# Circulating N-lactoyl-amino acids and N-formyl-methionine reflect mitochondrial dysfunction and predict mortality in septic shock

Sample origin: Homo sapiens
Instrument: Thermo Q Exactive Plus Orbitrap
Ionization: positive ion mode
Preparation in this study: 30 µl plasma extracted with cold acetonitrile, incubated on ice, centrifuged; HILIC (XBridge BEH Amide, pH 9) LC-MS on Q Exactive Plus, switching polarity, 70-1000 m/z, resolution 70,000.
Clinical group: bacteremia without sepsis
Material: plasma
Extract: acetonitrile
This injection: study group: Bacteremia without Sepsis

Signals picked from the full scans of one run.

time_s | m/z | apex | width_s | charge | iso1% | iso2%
95 | 211.082 | 2.6e5 | 3 | - | - | -
95 | 81.504 | 2.4e5 | 6 | - | - | -
95 | 81.617 | 2.0e5 | 6 | - | - | -
95 | 714.506 | 1.9e5 | 5 | - | - | -
95 | 828.612 | 1.3e5 | 9 | - | - | -
95 | 324.192 | 1.3e5 | 13 | - | - | -
95 | 140.011 | 1.1e5 | 12 | - | - | -
96 | 80.049 | 9.4e5 | 7 | - | - | -
96 | 329.232 | 7.6e5 | 5 | - | - | -
96 | 98.984 | 6.1e5 | 10 | - | - | -
96 | 549.343 | 4.3e5 | 6 | - | - | -
96 | 197.128 | 4.0e5 | 8 | - | - | -
96 | 227.175 | 2.5e5 | 8 | - | - | -
96 | 143.107 | 2.5e5 | 6 | - | - | -
96 | 71.072 | 9.9e4 | 8 | - | - | -
96 | 95.085 | 9.0e4 | 19 | - | - | -
97 | 398.326 | 1.4e6 | 5 | 1 | 27 | -
97 | 591.317 | 1.2e6 | 5 | 1 | 37 | -
97 | 151.099 | 1.2e6 | 6 | - | - | -
97 | 199.108 | 1.1e6 | 7 | - | - | -
97 | 689.559 | 1.0e6 | 5 | 1 | 35 | -
97 | 809.650 | 9.7e5 | 6 | 1 | 45 | -
97 | 78.173 | 9.2e5 | 5 | - | - | -
97 | 774.563 | 8.9e5 | 6 | 1 | 61 | -
97 | 466.298 | 8.2e5 | 6 | - | - | -
97 | 581.292 | 7.6e5 | 6 | - | - | -
97 | 77.949 | 6.3e5 | 4 | - | - | -
97 | 398.341 | 6.3e5 | 4 | 1 | 25 | -
97 | 673.528 | 6.1e5 | 5 | 1 | 45 | -
97 | 904.589 | 5.0e5 | 5 | 1 | 51 | 21
97 | 180.102 | 4.9e5 | 5 | - | - | -
97 | 783.636 | 4.9e5 | 6 | - | - | -
97 | 78.285 | 3.6e5 | 5 | - | - | -
97 | 627.534 | 2.9e5 | 5 | 1 | 51 | -
97 | 78.061 | 2.3e5 | 5 | - | - | -
97 | 777.582 | 2.2e5 | 5 | - | - | -
97 | 781.621 | 2.1e5 | 5 | - | - | -
97 | 199.144 | 1.6e5 | 11 | - | - | -
97 | 807.636 | 1.5e5 | 5 | - | - | -
97 | 647.511 | 1.4e5 | 5 | - | - | -
97 | 603.534 | 1.4e5 | 5 | - | - | -
97 | 230.248 | 1.4e5 | 7 | - | - | -
97 | 880.589 | 1.4e5 | 5 | - | - | -
97 | 687.544 | 1.4e5 | 5 | - | - | -
97 | 75.059 | 1.4e5 | 5 | - | - | -
97 | 358.243 | 1.3e5 | 8 | - | - | -
97 | 81.064 | 1.1e5 | 5 | - | - | -
97 | 300.290 | 1.1e5 | 8 | - | - | -
97 | 456.368 | 1.0e5 | 7 | - | - | -
97 | 185.117 | 8.9e4 | 8 | - | - | -
97 | 313.238 | 6.7e4 | 6 | - | - | -
98 | 372.311 | 1.0e6 | 6 | 1 | 20 | -
98 | 785.648 | 8.6e5 | 7 | 1 | 56 | -
98 | 816.621 | 8.0e5 | 12 | 1 | 50 | -
98 | 500.304 | 6.9e5 | 6 | 1 | 23 | -
98 | 589.302 | 5.4e5 | 6 | 1 | 30 | -
98 | 517.330 | 5.0e5 | 6 | - | - | -
98 | 396.311 | 4.3e5 | 6 | - | - | -
98 | 216.159 | 3.6e5 | 13 | - | - | -
98 | 305.186 | 3.5e5 | 5 | - | - | -
98 | 422.326 | 2.6e5 | 5 | - | - | -
98 | 799.668 | 2.5e5 | 6 | 1 | 60 | -
98 | 760.642 | 2.1e5 | 12 | - | - | -
98 | 157.083 | 1.9e5 | 5 | - | - | -
98 | 842.637 | 1.8e5 | 6 | - | - | -
98 | 796.524 | 1.7e5 | 9 | 1 | 64 | -
98 | 840.621 | 1.4e5 | 6 | 1 | 79 | -
98 | 165.091 | 1.2e5 | 9 | - | - | -
98 | 85.028 | 1.2e5 | 6 | - | - | -
98 | 183.085 | 8.4e4 | 9 | - | - | -
100 | 114.091 | 1.2e6 | 20 | 1 | 9 | -
100 | 365.232 | 1.0e6 | 6 | 1 | 22 | -
100 | 164.070 | 6.4e5 | 13 | - | - | -
100 | 464.283 | 5.1e5 | 7 | 1 | 28 | -
100 | 156.102 | 3.4e5 | 18 | - | - | -
100 | 136.076 | 2.8e5 | 17 | - | - | -
100 | 330.246 | 2.7e5 | 5 | - | - | -
100 | 550.387 | 2.7e5 | 6 | - | - | -
100 | 166.053 | 2.5e5 | 9 | - | - | -
100 | 844.653 | 2.3e5 | 12 | 1 | 48 | -
100 | 482.293 | 2.1e5 | 5 | - | - | -
100 | 582.245 | 1.4e5 | 13 | - | - | -
100 | 117.091 | 1.2e5 | 8 | - | - | -
100 | 201.160 | 8.5e4 | 12 | - | - | -
100 | 259.180 | 8.5e4 | 11 | - | - | -
100 | 157.975 | 7.7e4 | 14 | - | - | -
101 | 358.295 | 8.3e5 | 5 | 1 | 20 | -
101 | 480.344 | 6.5e5 | 6 | 1 | 25 | -
101 | 285.123 | 4.6e5 | 18 | - | - | -
101 | 392.279 | 3.1e5 | 5 | - | - | -
101 | 124.043 | 2.6e5 | 11 | - | - | -
101 | 192.105 | 2.2e5 | 12 | - | - | -
101 | 128.107 | 2.0e5 | 19 | - | - | -
101 | 141.102 | 1.2e5 | 11 | - | - | -
101 | 194.118 | 1.0e5 | 17 | - | - | -
101 | 302.150 | 9.9e4 | 15 | - | - | -
101 | 170.117 | 9.4e4 | 12 | - | - | -
101 | 322.176 | 9.0e4 | 8 | - | - | -
101 | 81.053 | 6.3e4 | 11 | - | - | -
102 | 568.339 | 1.5e6 | 6 | 1 | 33 | -
102 | 570.356 | 5.6e5 | 6 | 1 | 35 | -
102 | 374.139 | 3.2e5 | 4 | - | - | -
102 | 548.372 | 2.8e5 | 5 | - | - | -
102 | 512.268 | 2.2e5 | 5 | - | - | -
102 | 328.231 | 2.0e5 | 7 | - | - | -
102 | 479.276 | 1.7e5 | 4 | - | - | -
102 | 104.107 | 1.2e5 | 7 | - | - | -
102 | 500.322 | 1.2e5 | 6 | - | - | -
103 | 356.279 | 1.3e6 | 5 | 1 | 23 | -
103 | 510.355 | 1.0e6 | 5 | 1 | 30 | -
103 | 542.323 | 8.0e5 | 6 | 1 | 30 | -
103 | 366.264 | 7.5e5 | 5 | - | - | -
103 | 528.309 | 3.1e5 | 5 | 1 | 26 | -
103 | 438.297 | 1.7e5 | 5 | - | - | -
103 | 498.288 | 1.2e5 | 5 | - | - | -
103 | 109.101 | 8.8e4 | 12 | - | - | -
103 | 868.652 | 8.2e4 | 8 | - | - | -
103 | 321.181 | 7.2e4 | 12 | - | - | -
103 | 628.404 | 5.8e4 | 5 | - | - | -
104 | 526.292 | 1.4e6 | 5 | 1 | 27 | -
104 | 554.393 | 7.3e5 | 5 | - | - | -
104 | 508.376 | 6.8e5 | 8 | 1 | 32 | -
104 | 302.215 | 4.4e5 | 5 | - | - | -
104 | 991.671 | 4.1e5 | 5 | - | - | -
104 | 534.295 | 2.4e5 | 6 | - | - | -
104 | 872.769 | 1.9e5 | 17 | - | - | -
104 | 508.340 | 1.8e5 | 5 | - | - | -
104 | 442.352 | 1.8e5 | 5 | - | - | -
104 | 124.083 | 1.6e5 | 5 | - | - | -
104 | 780.455 | 1.3e5 | 5 | - | - | -
104 | 433.342 | 1.3e5 | 7 | - | - | -
104 | 440.337 | 1.1e5 | 5 | - | - | -
104 | 92.037 | 7.9e4 | 12 | - | - | -
104 | 93.021 | 6.6e4 | 12 | - | - | -
105 | 482.324 | 1.1e6 | 7 | 1 | 25 | -
105 | 482.360 | 6.6e5 | 6 | 1 | 27 | -
105 | 480.309 | 6.5e5 | 7 | 1 | 22 | -
105 | 184.060 | 2.4e5 | 12 | - | - | -
105 | 504.309 | 9.5e4 | 6 | - | - | -
105 | 410.326 | 8.0e4 | 7 | - | - | -
107 | 139.123 | 6.1e4 | 6 | - | - | -
108 | 243.055 | 1.5e6 | 43 | - | - | -
108 | 137.071 | 1.4e6 | 19 | 1 | 9 | -
108 | 340.248 | 9.6e5 | 7 | 1 | 20 | -
108 | 195.113 | 3.9e5 | 12 | - | - | -
108 | 330.263 | 2.6e5 | 7 | - | - | -
108 | 132.102 | 2.4e5 | 15 | - | - | -
108 | 154.086 | 1.9e5 | 14 | - | - | -
108 | 99.055 | 1.3e5 | 17 | - | - | -
108 | 873.773 | 1.2e5 | 13 | - | - | -
108 | 201.044 | 1.2e5 | 11 | - | - | -
108 | 199.180 | 6.2e4 | 6 | - | - | -
108 | 846.753 | 5.9e4 | 8 | - | - | -
109 | 158.118 | 1.3e6 | 12 | 1 | 9 | -
109 | 424.342 | 1.2e6 | 6 | - | - | -
109 | 591.317 | 9.5e5 | 6 | - | - | -
109 | 144.102 | 7.3e5 | 7 | - | - | -
109 | 454.293 | 5.8e5 | 6 | 1 | 19 | -
109 | 218.092 | 4.8e5 | 13 | - | - | -
109 | 139.087 | 3.9e5 | 20 | - | - | -
109 | 230.084 | 2.0e5 | 11 | - | - | -
109 | 124.076 | 2.0e5 | 21 | - | - | -
109 | 875.788 | 1.6e5 | 11 | - | - | -
109 | 287.139 | 1.6e5 | 15 | - | - | -
109 | 145.076 | 1.5e5 | 17 | - | - | -
109 | 207.048 | 1.4e5 | 5 | - | - | -
109 | 81.045 | 1.4e5 | 15 | - | - | -
109 | 111.055 | 1.3e5 | 14 | - | - | -
109 | 175.034 | 1.3e5 | 7 | - | - | -
109 | 500.276 | 1.3e5 | 7 | - | - | -
109 | 787.663 | 1.2e5 | 7 | - | - | -
109 | 414.300 | 1.1e5 | 10 | - | - | -
109 | 214.144 | 9.6e4 | 12 | - | - | -
109 | 414.321 | 9.2e4 | 8 | - | - | -
109 | 98.060 | 8.6e4 | 12 | - | - | -
109 | 102.055 | 8.2e4 | 19 | - | - | -
109 | 209.066 | 7.0e4 | 5 | - | - | -
109 | 148.039 | 6.9e4 | 12 | - | - | -
109 | 104.992 | 6.7e4 | 10 | - | - | -
109 | 153.127 | 6.7e4 | 10 | - | - | -
109 | 127.112 | 5.5e4 | 7 | - | - | -
109 | 314.147 | 5.2e4 | 10 | - | - | -
110 | 400.342 | 8.6e5 | 6 | 1 | 27 | -
110 | 192.159 | 7.0e5 | 8 | - | - | -
110 | 500.304 | 4.4e5 | 15 | - | - | -
110 | 468.308 | 4.0e5 | 7 | - | - | -
110 | 398.326 | 3.6e5 | 5 | - | - | -
110 | 305.186 | 2.5e5 | 7 | - | - | -
110 | 183.113 | 2.3e5 | 8 | - | - | -
110 | 673.527 | 1.7e5 | 5 | - | - | -
110 | 125.071 | 1.6e5 | 15 | - | - | -
110 | 144.982 | 1.5e5 | 14 | - | - | -
110 | 725.557 | 1.4e5 | 6 | - | - | -
110 | 207.070 | 1.4e5 | 6 | - | - | -
110 | 178.099 | 1.1e5 | 7 | - | - | -
110 | 188.092 | 1.0e5 | 6 | - | - | -
110 | 901.803 | 9.3e4 | 7 | - | - | -
110 | 210.058 | 8.9e4 | 6 | - | - | -
110 | 268.100 | 7.9e4 | 13 | - | - | -
111 | 140.107 | 8.1e5 | 12 | - | - | -
111 | 213.098 | 5.2e5 | 12 | - | - | -
111 | 169.097 | 2.5e5 | 10 | - | - | -
111 | 413.126 | 2.5e5 | 6 | - | - | -
111 | 372.311 | 2.0e5 | 6 | - | - | -
111 | 383.374 | 1.6e5 | 5 | - | - | -
111 | 207.049 | 1.4e5 | 6 | - | - | -
113 | 482.293 | 2.6e5 | 8 | - | - | -
113 | 178.089 | 2.0e5 | 12 | - | - | -
113 | 283.122 | 1.9e5 | 12 | - | - | -
113 | 333.075 | 1.5e5 | 6 | - | - | -
113 | 123.080 | 1.3e5 | 5 | - | - | -
114 | 190.090 | 1.1e6 | 13 | - | - | -
114 | 417.289 | 3.1e5 | 18 | - | - | -
114 | 246.068 | 1.5e5 | 8 | - | - | -
115 | 89.057 | 7.9e5 | 9 | - | - | -
115 | 373.262 | 3.7e5 | 17 | - | - | -
115 | 303.209 | 2.9e5 | 15 | - | - | -
115 | 116.071 | 2.0e5 | 10 | - | - | -
115 | 142.086 | 1.6e5 | 14 | - | - | -
116 | 240.180 | 3.1e5 | 12 | - | - | -
116 | 126.012 | 2.9e5 | 13 | - | - | -
117 | 175.087 | 1.4e6 | 15 | 1 | 14 | -
117 | 123.055 | 9.3e5 | 12 | - | - | -
117 | 329.206 | 8.3e5 | 15 | - | - | -
117 | 177.112 | 8.0e5 | 14 | - | - | -
117 | 284.207 | 7.0e5 | 12 | - | - | -
117 | 388.339 | 5.5e5 | 11 | - | - | -
117 | 874.784 | 4.5e5 | 33 | - | - | -
117 | 388.510 | 4.4e5 | 15 | - | - | -
117 | 517.331 | 4.4e5 | 20 | - | - | -
117 | 174.112 | 4.4e5 | 30 | - | - | -
117 | 344.299 | 4.2e5 | 12 | - | - | -
117 | 385.254 | 2.9e5 | 7 | - | - | -
117 | 208.057 | 2.3e5 | 11 | - | - | -
119 | 432.305 | 1.5e6 | 18 | - | - | -
119 | 305.157 | 1.4e6 | 17 | - | - | -
119 | 388.288 | 1.2e6 | 17 | - | - | -
119 | 432.320 | 9.5e5 | 18 | - | - | -
119 | 344.256 | 9.1e5 | 15 | - | - | -
119 | 223.053 | 8.7e5 | 21 | - | - | -
119 | 410.187 | 8.0e5 | 15 | - | - | -
119 | 321.130 | 6.1e5 | 14 | - | - | -
119 | 629.314 | 4.7e5 | 15 | - | - | -
119 | 570.317 | 4.4e5 | 15 | - | - | -
119 | 388.302 | 4.0e5 | 17 | - | - | -
119 | 391.284 | 3.9e5 | 21 | - | - | -
119 | 586.291 | 3.9e5 | 14 | - | - | -
119 | 432.232 | 3.5e5 | 7 | - | - | -
119 | 461.314 | 3.5e5 | 17 | - | - | -
119 | 520.366 | 3.4e5 | 13 | - | - | -
119 | 432.337 | 3.2e5 | 9 | - | - | -
119 | 344.445 | 3.2e5 | 9 | - | - | -
119 | 673.341 | 2.9e5 | 9 | - | - | -
119 | 432.584 | 2.9e5 | 12 | - | - | -
119 | 384.116 | 2.6e5 | 9 | - | - | -
119 | 561.359 | 2.6e5 | 7 | - | - | -
119 | 543.262 | 2.1e5 | 18 | - | - | -
119 | 476.657 | 1.8e5 | 13 | - | - | -
119 | 97.312 | 1.7e5 | 13 | - | - | -
120 | 212.149 | 8.8e5 | 12 | - | - | -
120 | 476.352 | 5.8e5 | 19 | - | - | -
120 | 217.105 | 5.2e5 | 11 | - | - | -
120 | 344.441 | 3.8e5 | 14 | - | - | -
120 | 429.280 | 2.5e5 | 8 | - | - | -
120 | 132.068 | 1.6e5 | 14 | - | - | -
121 | 503.306 | 7.1e5 | 15 | - | - | -
121 | 613.339 | 6.1e5 | 14 | - | - | -
121 | 261.131 | 5.3e5 | 14 | - | - | -
121 | 387.993 | 4.3e5 | 8 | - | - | -
121 | 344.010 | 3.5e5 | 8 | - | - | -
121 | 336.226 | 3.5e5 | 11 | - | - | -
121 | 384.113 | 3.2e5 | 12 | - | - | -
121 | 411.181 | 3.2e5 | 15 | - | - | -
121 | 392.460 | 3.1e5 | 14 | - | - | -
121 | 195.118 | 3.0e5 | 14 | - | - | -
121 | 83.060 | 3.0e5 | 47 | - | - | -
121 | 427.419 | 2.7e5 | 15 | - | - | -
121 | 277.105 | 2.6e5 | 13 | - | - | -
121 | 226.072 | 2.6e5 | 15 | - | - | -
121 | 340.771 | 2.4e5 | 12 | - | - | -
121 | 91.311 | 2.0e5 | 13 | - | - | -
121 | 75.049 | 1.8e5 | 14 | - | - | -
121 | 87.044 | 1.4e5 | 14 | - | - | -
122 | 585.288 | 1.3e6 | 18 | - | - | -
122 | 326.709 | 1.3e6 | 20 | - | - | -
122 | 89.058 | 1.2e6 | 19 | - | - | -
122 | 97.062 | 7.2e5 | 17 | - | - | -
122 | 350.187 | 6.9e5 | 14 | - | - | -
122 | 108.068 | 5.5e5 | 18 | - | - | -
122 | 86.055 | 5.1e5 | 15 | - | - | -
122 | 473.307 | 3.9e5 | 11 | - | - | -
122 | 119.074 | 3.6e5 | 19 | - | - | -
122 | 186.125 | 2.8e5 | 12 | - | - | -
122 | 347.738 | 2.4e5 | 12 | - | - | -
122 | 221.138 | 1.8e5 | 18 | - | - | -
122 | 102.344 | 1.7e5 | 13 | - | - | -
123 | 348.722 | 5.4e5 | 22 | 2 | 54 | -
123 | 168.123 | 4.7e5 | 13 | - | - | -
123 | 872.769 | 1.5e5 | 9 | - | - | -
123 | 98.060 | 1.4e5 | 9 | - | - | -
124 | 460.311 | 1.1e6 | 18 | - | - | -
124 | 476.335 | 1.1e6 | 19 | - | - | -
124 | 357.737 | 9.8e5 | 18 | 2 | 26 | -
124 | 125.107 | 6.7e5 | 13 | - | - | -
124 | 143.118 | 5.3e5 | 9 | - | - | -
124 | 389.284 | 5.1e5 | 14 | - | - | -
124 | 432.177 | 2.3e5 | 13 | - | - | -
126 | 476.342 | 1.4e6 | 19 | - | - | -
126 | 504.338 | 7.9e5 | 19 | - | - | -
126 | 207.110 | 6.4e5 | 12 | - | - | -
126 | 523.180 | 4.0e5 | 26 | - | - | -
126 | 812.671 | 3.3e5 | 7 | - | - | -
126 | 227.175 | 3.1e5 | 17 | - | - | -
126 | 173.078 | 2.9e5 | 9 | - | - | -
126 | 482.294 | 2.8e5 | 26 | - | - | -
126 | 149.023 | 2.4e5 | 187 | - | - | -
126 | 285.124 | 2.0e5 | 14 | - | - | -
127 | 239.077 | 5.1e5 | 15 | - | - | -
127 | 548.364 | 4.5e5 | 8 | - | - | -
127 | 213.122 | 3.7e5 | 17 | - | - | -
127 | 163.086 | 3.7e5 | 11 | - | - | -
127 | 199.108 | 2.2e5 | 8 | - | - | -
127 | 173.128 | 1.9e5 | 6 | - | - | -
128 | 169.097 | 1.2e6 | 5 | - | - | -
128 | 243.182 | 5.2e5 | 13 | - | - | -
128 | 504.309 | 3.0e5 | 13 | - | - | -
128 | 261.065 | 2.5e5 | 38 | - | - | -
128 | 570.355 | 2.1e5 | 11 | - | - | -
128 | 130.081 | 2.0e5 | 14 | - | - | -
128 | 226.180 | 1.3e5 | 8 | - | - | -
129 | 379.249 | 1.3e6 | 21 | 2 | 39 | -
129 | 546.355 | 5.2e5 | 25 | 1 | 33 | -
129 | 597.287 | 5.1e5 | 45 | - | - | -
129 | 740.463 | 4.8e5 | 17 | - | - | -
129 | 401.262 | 4.1e5 | 20 | 2 | 75 | -
129 | 423.275 | 3.2e5 | 12 | - | - | -
129 | 526.377 | 3.2e5 | 19 | - | - | -
129 | 302.215 | 2.8e5 | 18 | - | - | -
129 | 72.488 | 2.6e5 | 18 | - | - | -
130 | 568.339 | 3.4e5 | 25 | - | - | -
130 | 327.713 | 1.4e5 | 6 | - | - | -
130 | 808.583 | 1.1e5 | 17 | - | - | -
130 | 148.039 | 1.1e5 | 21 | - | - | -
131 | 522.177 | 1.3e6 | 25 | - | - | -
131 | 362.127 | 1.9e5 | 11 | - | - | -
131 | 251.128 | 1.8e5 | 18 | - | - | -
131 | 366.264 | 1.7e5 | 11 | - | - | -
131 | 182.081 | 1.3e5 | 8 | - | - | -
131 | 104.107 | 1.2e5 | 5 | - | - | -
131 | 149.063 | 9.9e4 | 8 | - | - | -
131 | 352.259 | 7.8e4 | 12 | - | - | -
133 | 523.359 | 1.3e6 | 20 | - | - | -
133 | 344.279 | 8.5e5 | 17 | - | - | -
133 | 104.071 | 6.8e5 | 10 | - | - | -
133 | 545.343 | 6.1e5 | 23 | - | - | -
133 | 167.074 | 6.0e5 | 11 | - | - | -
133 | 697.440 | 5.5e5 | 17 | 1 | 25 | -
133 | 359.222 | 5.3e5 | 24 | - | - | -
133 | 75.055 | 3.6e5 | 12 | - | - | -
133 | 356.279 | 2.9e5 | 11 | - | - | -
133 | 510.356 | 2.6e5 | 13 | - | - | -
133 | 384.079 | 2.4e5 | 12 | - | - | -
133 | 164.074 | 2.3e5 | 10 | - | - | -
133 | 195.113 | 1.7e5 | 11 | - | - | -
133 | 741.467 | 1.7e5 | 10 | - | - | -
133 | 374.139 | 1.4e5 | 6 | - | - | -
133 | 762.592 | 1.3e5 | 14 | - | - | -
133 | 98.984 | 9.5e4 | 16 | - | - | -
133 | 900.799 | 9.0e4 | 7 | - | - | -
133 | 200.128 | 8.3e4 | 16 | - | - | -
133 | 799.668 | 6.5e4 | 8 | - | - | -
134 | 194.104 | 2.9e5 | 10 | - | - | -
134 | 123.047 | 1.4e5 | 7 | - | - | -
134 | 90.091 | 1.1e5 | 62 | - | - | -
134 | 126.895 | 7.7e4 | 7 | - | - | -
135 | 124.897 | 9.1e4 | 7 | - | - | -
135 | 569.343 | 8.3e4 | 7 | - | - | -
135 | 239.048 | 6.7e4 | 10 | - | - | -
135 | 599.283 | 5.3e4 | 11 | - | - | -
135 | 806.569 | 5.0e4 | 16 | - | - | -
136 | 340.248 | 8.6e5 | 16 | 1 | 22 | -
136 | 365.255 | 5.4e5 | 13 | - | - | -
136 | 414.212 | 3.0e5 | 24 | 1 | 25 | -
136 | 130.159 | 2.5e5 | 13 | - | - | -
136 | 330.264 | 2.3e5 | 18 | - | - | -
136 | 430.064 | 2.0e5 | 17 | - | - | -
136 | 154.063 | 1.3e5 | 12 | - | - | -
136 | 104.107 | 1.3e5 | 11 | - | - | -
136 | 658.287 | 1.3e5 | 16 | - | - | -
136 | 483.327 | 1.2e5 | 18 | - | - | -
136 | 211.108 | 1.0e5 | 16 | - | - | -
136 | 450.051 | 8.2e4 | 11 | - | - | -
136 | 122.096 | 7.8e4 | 17 | - | - | -
136 | 319.165 | 7.5e4 | 16 | - | - | -
136 | 483.364 | 7.4e4 | 15 | - | - | -
136 | 478.197 | 7.2e4 | 12 | - | - | -
136 | 279.159 | 6.3e4 | 18 | - | - | -
136 | 746.605 | 5.8e4 | 15 | - | - | -
136 | 563.322 | 5.3e4 | 15 | - | - | -
137 | 494.324 | 7.7e5 | 25 | 1 | 29 | -
